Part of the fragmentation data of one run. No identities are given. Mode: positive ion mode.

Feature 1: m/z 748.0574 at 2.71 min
155.0818 <100%>; 127.0868 <71%>; 341.1822 <35%>; 252.1347 <27%>; 244.1295 <27%>; 126.0554 <18%>; 696.6989 <17%>; 70.0649 <16%>
195.1132 <14%>; 696.3640 <12%>; 697.0338 <12%>; 226.1191 <10%>; 167.1181 <10%>; 156.0849 <10%>; 98.0602 <9%>; 349.1865 <9%>
342.1850 <7%>; 128.0894 <7%>; 380.2293 <7%>; 283.1408 <6%>; 697.3695 <5%>; 129.1031 <5%>; 748.0566 <5%>; 224.1393 <5%>
283.1783 <5%>; 253.1358 <5%>; 664.3528 <4%>; 631.9994 <4%>

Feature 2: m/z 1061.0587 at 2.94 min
155.0838 <100%>; 1061.0568 <68%>; 226.1236 <48%>; 127.0888 <47%>; 451.2709 <42%>; 354.1824 <42%>; 252.1381 <31%>; 244.1334 <30%>
297.1595 <25%>; 283.1443 <21%>; 349.1902 <21%>; 973.1910 <21%>; 972.8564 <19%>; 1022.2838 <19%>; 1022.0421 <18%>; 195.1144 <15%>
885.4793 <15%>; 885.1407 <15%>; 156.0876 <13%>; 973.5279 <13%>; 1022.5333 <13%>; 1057.5364 <13%>; 70.0672 <12%>; 341.1910 <12%>
786.0959 <12%>; 126.0559 <11%>; 1027.5060 <11%>; 266.1165 <11%>

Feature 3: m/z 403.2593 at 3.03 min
173.1309 <100%>; 86.0975 <43%>; 201.1257 <21%>; 203.1407 <11%>; 174.1334 <11%>; 128.1094 <6%>; 385.2593 <5%>; 272.1743 <5%>
136.0777 <5%>; 199.1833 <4%>; 87.1014 <4%>; 87.0562 <2%>; 175.1220 <2%>; 157.1353 <2%>

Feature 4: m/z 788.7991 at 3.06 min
548.2358 <100%>; 661.3201 <63%>; 433.2084 <45%>; 304.1646 <41%>; 739.8101 <34%>; 175.1210 <33%>; 173.0575 <31%>; 549.2390 <29%>
740.3104 <26%>; 788.7984 <25%>; 230.0799 <23%>; 662.3241 <22%>; 543.1728 <21%>; 671.2310 <19%>; 345.1078 <19%>; 740.8135 <14%>
314.1019 <12%>; 199.0732 <12%>; 525.1623 <12%>; 731.3036 <11%>; 730.8044 <10%>; 442.1608 <10%>; 286.1064 <10%>; 414.1289 <10%>
145.0624 <10%>; 653.2208 <9%>; 434.2108 <8%>; 497.1669 <8%>

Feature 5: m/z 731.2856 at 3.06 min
548.2361 <100%>; 433.2101 <65%>; 661.3198 <61%>; 304.1643 <46%>; 682.2960 <45%>; 175.1212 <38%>; 682.7960 <38%>; 428.1425 <37%>
556.2042 <29%>; 731.2839 <26%>; 549.2399 <24%>; 662.3232 <24%>; 299.1006 <24%>; 199.0749 <23%>; 400.1506 <21%>; 314.1007 <19%>
286.1070 <18%>; 683.3007 <17%>; 382.1378 <16%>; 202.0858 <16%>; 673.7838 <16%>; 445.1727 <15%>; 115.0509 <14%>; 230.0803 <14%>
703.2745 <14%>; 442.1609 <14%>; 673.2922 <13%>; 185.0581 <13%>

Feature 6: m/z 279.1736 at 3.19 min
120.0825 <100%>; 86.0971 <29%>; 110.0724 <11%>; 103.0559 <9%>; 121.0872 <4%>; 131.0485 <4%>; 91.0562 <4%>; 277.0798 <4%>
221.1061 <4%>; 82.0651 <3%>; 129.1046 <3%>; 93.0658 <3%>

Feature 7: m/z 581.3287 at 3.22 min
279.1368 <100%>; 261.1664 <36%>; 309.6926 <32%>; 327.2170 <30%>; 310.1930 <17%>; 280.1399 <16%>; 358.2186 <13%>; 247.1691 <13%>
214.1329 <13%>; 70.0656 <13%>; 197.1057 <9%>; 213.1411 <9%>; 424.2696 <8%>; 195.1155 <8%>; 299.2216 <7%>; 295.6949 <7%>
544.2830 <7%>; 529.3148 <6%>; 358.7204 <6%>; 328.2202 <6%>; 199.1430 <5%>; 521.3242 <5%>; 406.7460 <4%>; 363.2057 <4%>
266.1527 <4%>; 407.2465 <4%>; 126.0560 <4%>; 253.1509 <4%>

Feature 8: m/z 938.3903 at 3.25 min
185.1668 <100%>; 548.2343 <66%>; 938.3896 <63%>; 213.1622 <49%>; 433.2084 <29%>; 808.3875 <24%>; 661.3202 <24%>; 86.0972 <20%>
304.1646 <19%>; 832.3122 <16%>; 889.8993 <16%>; 889.3990 <15%>; 175.1205 <15%>; 549.2388 <14%>; 832.8148 <14%>; 783.3232 <12%>
300.1943 <11%>; 809.3934 <11%>; 415.2190 <10%>; 186.1691 <10%>; 936.4431 <10%>; 890.4046 <10%>; 783.8265 <9%>; 682.2971 <8%>
432.1383 <8%>; 662.3221 <8%>; 833.3160 <7%>; 434.2113 <6%>

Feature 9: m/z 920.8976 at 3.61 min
279.1359 <100%>; 415.2575 <97%>; 183.1498 <81%>; 155.0820 <72%>; 226.1192 <65%>; 127.0878 <63%>; 560.2508 <62%>; 101.0717 <60%>
283.1407 <56%>; 310.2135 <56%>; 243.1098 <54%>; 110.0713 <54%>; 455.1769 <52%>; 254.1173 <50%>; 136.0763 <50%>; 167.0825 <50%>
336.1571 <50%>; 126.0546 <49%>; 727.0522 <48%>; 84.0442 <48%>; 86.0968 <47%>; 70.0639 <45%>; 211.1451 <44%>; 774.0079 <43%>
240.1010 <43%>; 499.2215 <42%>; 216.1007 <41%>; 323.1719 <41%>

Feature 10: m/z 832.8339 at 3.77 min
229.1558 <100%>; 355.1618 <17%>; 230.1595 <16%>; 136.0759 <15%>; 583.3091 <12%>; 829.4447 <11%>; 227.1030 <10%>; 70.0653 <6%>
244.1323 <5%>; 389.1818 <5%>; 584.3138 <5%>; 455.1795 <5%>; 339.2059 <4%>; 566.2877 <4%>; 779.4279 <4%>; 248.0894 <4%>
541.2304 <4%>; 186.0777 <3%>; 356.1678 <3%>; 830.4404 <3%>; 199.1092 <3%>; 699.2416 <3%>; 413.1835 <3%>; 585.3000 <3%>
221.0943 <2%>; 551.2798 <2%>; 830.4043 <2%>; 340.1907 <2%>

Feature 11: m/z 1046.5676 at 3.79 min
729.3940 <100%>; 1046.5665 <82%>; 535.2891 <54%>; 730.3969 <40%>; 632.3418 <40%>; 438.2370 <23%>; 536.2919 <15%>; 633.3440 <15%>
876.4594 <13%>; 609.3407 <12%>; 731.4000 <10%>; 512.2863 <10%>; 877.4616 <6%>; 341.1846 <6%>; 439.2383 <6%>; 415.2364 <6%>
931.5039 <6%>; 614.3318 <6%>; 226.1198 <5%>; 610.3428 <4%>; 706.3932 <4%>; 932.5045 <4%>; 318.1833 <3%>; 484.2930 <3%>
634.3474 <3%>; 195.1133 <3%>; 420.2264 <3%>; 537.2933 <3%>

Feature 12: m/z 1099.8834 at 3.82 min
244.1305 <100%>; 389.1836 <19%>; 147.0767 <15%>; 632.3051 <10%>; 245.1337 <10%>; 856.9421 <9%>; 856.4385 <9%>; 857.4323 <6%>
226.1202 <6%>; 758.3771 <6%>; 758.8801 <5%>; 614.2925 <5%>; 354.1772 <5%>; 227.1040 <5%>; 390.1845 <4%>; 261.1238 <4%>
372.1917 <4%>; 355.1626 <4%>; 233.1303 <4%>; 136.0782 <3%>; 1034.0189 <3%>; 204.0868 <3%>; 858.4180 <3%>; 278.1507 <3%>
842.9383 <3%>; 130.0514 <3%>; 1099.8800 <3%>; 1034.5204 <3%>

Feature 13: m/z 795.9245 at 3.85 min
263.1400 <100%>; 229.1553 <59%>; 585.3037 <50%>; 323.1723 <32%>; 586.3069 <20%>; 474.2470 <13%>; 264.1432 <13%>; 226.1196 <10%>
455.1772 <9%>; 360.1036 <9%>; 212.1400 <9%>; 295.1781 <8%>; 230.1602 <8%>; 70.0660 <8%>; 245.0772 <8%>; 699.2460 <7%>
795.9266 <7%>; 136.0766 <7%>; 324.1766 <6%>; 460.1712 <6%>; 340.1509 <5%>; 446.2505 <5%>; 559.2346 <5%>; 725.3716 <5%>
468.2589 <5%>; 503.7772 <5%>; 216.0989 <5%>; 101.0707 <4%>

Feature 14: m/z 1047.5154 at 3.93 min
244.1303 <100%>; 389.1817 <21%>; 226.1194 <18%>; 355.1626 <14%>; 147.0765 <13%>; 614.2936 <11%>; 245.1343 <11%>; 857.4122 <7%>
227.1041 <7%>; 278.1523 <7%>; 632.3101 <6%>; 261.1243 <5%>; 680.3270 <5%>; 390.1882 <5%>; 729.3865 <5%>; 130.0504 <5%>
778.3843 <5%>; 778.8834 <5%>; 354.1763 <5%>; 101.0718 <5%>; 233.1284 <5%>; 169.1344 <4%>; 372.1879 <4%>; 615.2924 <4%>
680.8260 <4%>; 503.2603 <4%>; 136.0789 <4%>; 535.2886 <4%>

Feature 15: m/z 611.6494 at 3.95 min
120.0804 <100%>; 136.0746 <97%>; 110.0721 <77%>; 86.0975 <77%>; 129.1018 <59%>; 235.1212 <42%>; 225.1235 <29%>; 608.3217 <27%>
201.1233 <25%>; 207.1244 <25%>; 155.0798 <25%>; 398.1887 <23%>; 481.2681 <23%>; 268.1680 <23%>; 292.1606 <22%>; 565.2767 <22%>
260.1962 <22%>; 261.1345 <21%>; 226.1516 <20%>; 399.2584 <18%>; 132.1000 <17%>; 462.7137 <16%>; 519.7557 <16%>; 437.2354 <15%>
609.3212 <15%>; 349.1804 <15%>; 518.2672 <14%>; 240.1742 <14%>

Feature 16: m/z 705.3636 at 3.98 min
225.0995 <100%>; 426.2036 <46%>; 155.0822 <36%>; 217.1342 <35%>; 501.2087 <34%>; 245.1292 <33%>; 197.1032 <33%>; 235.1202 <33%>
399.2609 <31%>; 110.0707 <30%>; 614.2929 <27%>; 705.3669 <25%>; 120.0805 <23%>; 268.1659 <21%>; 372.1673 <21%>; 329.1483 <18%>
86.0966 <17%>; 208.0716 <15%>; 136.0749 <15%>; 240.1709 <14%>; 249.1250 <14%>; 207.1242 <14%>; 166.0623 <13%>; 424.7054 <13%>
226.1017 <12%>; 152.0815 <11%>; 398.1800 <10%>; 502.2122 <10%>

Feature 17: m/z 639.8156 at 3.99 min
333.0633 <100%>; 263.1400 <30%>; 334.0656 <11%>; 533.3071 <7%>; 323.1736 <6%>; 585.3039 <5%>; 136.0750 <5%>; 264.1442 <4%>
505.3128 <3%>; 212.1404 <3%>; 327.0826 <3%>; 70.0654 <3%>; 226.1185 <3%>; 335.0612 <3%>; 434.2751 <2%>; 252.1336 <2%>
436.2543 <2%>; 462.2707 <2%>

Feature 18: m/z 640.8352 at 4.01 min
263.1396 <100%>; 323.1715 <26%>; 533.3096 <19%>; 264.1419 <18%>; 585.3033 <13%>; 505.3119 <12%>; 136.0761 <10%>; 226.1205 <10%>
212.1409 <10%>; 70.0648 <9%>; 233.1294 <9%>; 462.2719 <9%>; 436.2584 <8%>; 534.3099 <8%>; 155.0821 <8%>; 434.2786 <7%>
261.1260 <7%>; 365.2184 <7%>; 295.1761 <6%>; 166.0865 <6%>; 586.2998 <6%>; 333.0641 <6%>; 252.1339 <5%>; 337.2253 <5%>
188.1086 <5%>; 408.2612 <5%>; 324.1740 <5%>; 195.1154 <4%>

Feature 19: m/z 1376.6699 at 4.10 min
856.4393 <100%>; 856.9370 <85%>; 758.3738 <56%>; 1220.6125 <45%>; 1220.1091 <42%>; 857.4406 <37%>; 758.8802 <36%>; 1376.6686 <31%>
1221.1156 <28%>; 1074.4819 <27%>; 1034.0054 <24%>; 267.1346 <22%>; 759.3802 <22%>; 226.1169 <19%>; 842.4315 <19%>; 1033.5115 <17%>
1221.6128 <17%>; 1139.0881 <16%>; 857.9475 <15%>; 1075.4918 <15%>; 694.3414 <14%>; 1034.5201 <13%>; 1333.6818 <13%>; 265.1196 <13%>
136.0774 <13%>; 292.1300 <13%>; 536.2814 <12%>; 389.1805 <11%>

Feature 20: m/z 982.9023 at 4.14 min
136.0757 <100%>; 248.0877 <87%>; 411.1507 <49%>; 473.2392 <44%>; 667.3446 <40%>; 862.4505 <38%>; 861.4499 <36%>; 376.1864 <34%>
279.0972 <34%>; 570.2921 <32%>; 668.3459 <30%>; 474.2404 <30%>; 217.1341 <29%>; 133.0621 <28%>; 231.0630 <27%>; 86.0962 <24%>
249.1206 <21%>; 245.1300 <19%>; 571.2951 <18%>; 377.1902 <18%>; 580.2361 <17%>; 277.1188 <17%>; 277.1559 <17%>; 863.4547 <17%>
412.1539 <15%>; 597.3143 <15%>; 259.1077 <15%>; 249.1596 <14%>

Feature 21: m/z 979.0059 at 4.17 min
473.2378 <100%>; 861.4445 <74%>; 376.1861 <62%>; 667.3427 <62%>; 570.2914 <58%>; 136.0760 <44%>; 668.3440 <38%>; 862.4476 <31%>
596.8065 <30%>; 548.2813 <30%>; 248.0874 <27%>; 474.2410 <25%>; 411.1518 <25%>; 597.3114 <25%>; 377.1902 <25%>; 571.2923 <23%>
279.1362 <21%>; 133.0607 <17%>; 764.3990 <17%>; 231.0640 <16%>; 195.1117 <15%>; 394.2080 <14%>; 863.4541 <14%>; 120.0808 <14%>
279.0986 <14%>; 217.1347 <13%>; 548.7809 <13%>; 498.7474 <12%>

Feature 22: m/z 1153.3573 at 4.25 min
279.1345 <100%>; 280.1374 <17%>; 1079.5736 <13%>; 835.4336 <11%>; 1080.0736 <11%>; 1080.5768 <10%>; 544.2786 <9%>; 983.0253 <8%>
982.5234 <6%>; 70.0653 <6%>; 875.9608 <6%>; 818.0953 <6%>; 875.4630 <6%>; 934.4994 <6%>; 641.3295 <6%>; 662.3648 <5%>
195.1140 <5%>; 933.9940 <5%>; 983.5283 <5%>; 885.4711 <5%>; 817.7611 <5%>; 785.0734 <4%>; 836.4361 <4%>; 885.9692 <4%>
837.4489 <4%>; 662.8613 <4%>; 818.4285 <4%>; 126.0548 <4%>

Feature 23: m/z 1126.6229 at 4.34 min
1126.6285 <100%>; 1123.0702 <18%>; 1123.5726 <16%>; 954.4821 <12%>; 279.1364 <12%>; 1124.0699 <12%>; 953.9777 <10%>; 473.2366 <9%>
861.4520 <9%>; 1080.0760 <9%>; 1080.5707 <9%>; 323.1722 <8%>; 667.3507 <7%>; 1124.5790 <7%>; 376.1876 <7%>; 955.4835 <6%>
1125.0934 <6%>; 570.2876 <6%>; 954.9779 <5%>; 982.5248 <5%>; 983.0287 <5%>; 226.1176 <5%>; 1079.5708 <5%>; 808.4320 <4%>
507.2919 <4%>; 934.4913 <4%>; 1069.5634 <4%>; 280.1381 <4%>

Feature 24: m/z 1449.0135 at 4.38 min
729.3912 <100%>; 730.3940 <41%>; 535.2868 <40%>; 632.3387 <27%>; 438.2346 <23%>; 614.3284 <14%>; 536.2897 <11%>; 876.4588 <11%>
731.3965 <10%>; 633.3418 <9%>; 1259.3311 <8%>; 1258.9979 <8%>; 1259.6650 <6%>; 877.4627 <6%>; 439.2375 <6%>; 420.2238 <5%>
341.1822 <5%>; 615.3316 <5%>; 517.2775 <4%>; 226.1190 <4%>; 1444.7675 <4%>; 1449.0122 <4%>; 264.1709 <4%>; 1258.6628 <4%>
1444.4333 <3%>; 1260.0016 <3%>; 195.1131 <3%>; 1445.0980 <3%>

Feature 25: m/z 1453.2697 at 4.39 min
729.3911 <100%>; 730.3942 <51%>; 535.2869 <42%>; 632.3389 <29%>; 438.2344 <26%>; 536.2894 <15%>; 614.3284 <15%>; 731.3961 <15%>
633.3423 <12%>; 876.4582 <11%>; 1259.3303 <8%>; 1259.6642 <8%>; 439.2377 <8%>; 877.4607 <7%>; 615.3303 <7%>; 1258.9962 <6%>
1260.0018 <6%>; 420.2236 <5%>; 341.1823 <5%>; 517.2773 <5%>; 226.1190 <5%>; 1444.7642 <4%>; 1449.5133 <4%>; 264.1708 <4%>
1445.1011 <4%>; 732.3901 <4%>; 167.1182 <4%>; 1449.2626 <3%>

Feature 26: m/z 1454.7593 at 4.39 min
729.3903 <100%>; 1454.7583 <60%>; 730.3937 <46%>; 535.2863 <40%>; 632.3382 <28%>; 438.2349 <23%>; 614.3295 <15%>; 536.2892 <13%>
876.4584 <13%>; 731.3969 <12%>; 633.3407 <11%>; 1259.3322 <9%>; 1258.9958 <8%>; 1259.6693 <7%>; 615.3304 <6%>; 877.4615 <6%>
439.2369 <6%>; 420.2241 <6%>; 1444.7645 <5%>; 341.1817 <5%>; 1260.0020 <5%>; 517.2751 <5%>; 226.1195 <4%>; 1449.0145 <4%>
1449.2595 <4%>; 1167.2001 <4%>; 1448.7571 <4%>; 1166.8041 <4%>

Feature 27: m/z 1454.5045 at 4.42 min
729.3911 <100%>; 1454.5105 <63%>; 730.3945 <47%>; 535.2872 <40%>; 632.3397 <27%>; 438.2348 <26%>; 614.3275 <14%>; 536.2893 <14%>
633.3425 <13%>; 731.3965 <13%>; 876.4584 <12%>; 1259.3306 <8%>; 615.3326 <7%>; 439.2363 <7%>; 1259.6697 <7%>; 877.4631 <6%>
1259.0009 <6%>; 420.2228 <6%>; 341.1833 <5%>; 1449.0121 <5%>; 517.2749 <5%>; 226.1196 <5%>; 1260.0027 <4%>; 732.3853 <4%>
537.2933 <4%>; 264.1698 <4%>; 1449.2677 <4%>; 195.1133 <4%>

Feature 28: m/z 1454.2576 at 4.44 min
729.3905 <100%>; 1454.2593 <49%>; 730.3936 <44%>; 535.2862 <41%>; 632.3397 <25%>; 438.2340 <22%>; 614.3286 <15%>; 536.2885 <15%>
731.3965 <15%>; 633.3395 <11%>; 876.4577 <9%>; 439.2375 <8%>; 615.3280 <7%>; 1259.3353 <7%>; 420.2245 <7%>; 1259.6658 <6%>
341.1826 <6%>; 877.4603 <6%>; 1260.0013 <6%>; 1259.0002 <5%>; 226.1179 <5%>; 1449.0079 <4%>; 517.2771 <4%>; 732.3901 <4%>
1444.7659 <4%>; 537.2937 <4%>; 195.1125 <3%>; 167.1176 <3%>

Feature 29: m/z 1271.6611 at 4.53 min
729.3920 <100%>; 696.3704 <68%>; 535.2869 <58%>; 1121.5879 <58%>; 1121.9215 <53%>; 730.3942 <45%>; 438.2343 <41%>; 1122.2563 <38%>
632.3395 <36%>; 1121.2531 <31%>; 697.3729 <30%>; 1018.5337 <26%>; 1024.5231 <24%>; 1122.5903 <24%>; 614.3300 <23%>; 1056.8860 <18%>
1057.2209 <18%>; 860.4455 <18%>; 195.1133 <17%>; 126.0554 <17%>; 536.2894 <16%>; 860.9479 <16%>; 302.1513 <15%>; 1025.5271 <14%>
341.1841 <13%>; 1019.5359 <13%>; 876.4572 <13%>; 702.3602 <12%>

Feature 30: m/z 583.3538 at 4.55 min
133.0864 <100%>; 89.0595 <54%>; 177.1124 <45%>; 144.0781 <32%>; 166.0893 <19%>; 221.1379 <17%>; 188.1022 <14%>; 102.0671 <11%>
124.0812 <10%>; 73.0274 <9%>; 80.0545 <9%>; 155.0995 <8%>; 87.0429 <8%>; 569.3171 <6%>; 523.2693 <5%>; 175.0972 <5%>
232.1331 <5%>; 254.1428 <5%>; 178.1176 <5%>; 110.0716 <5%>; 265.1692 <5%>; 146.0941 <5%>; 479.2417 <5%>; 393.2094 <5%>

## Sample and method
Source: Homo sapiens
MS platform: maXis
Sample: method: Vials; time: time point 5; extract: methanol; material: saliva
Study: SEED - Saliva Metabolomics
Keywords: SEED, Saliva
Repository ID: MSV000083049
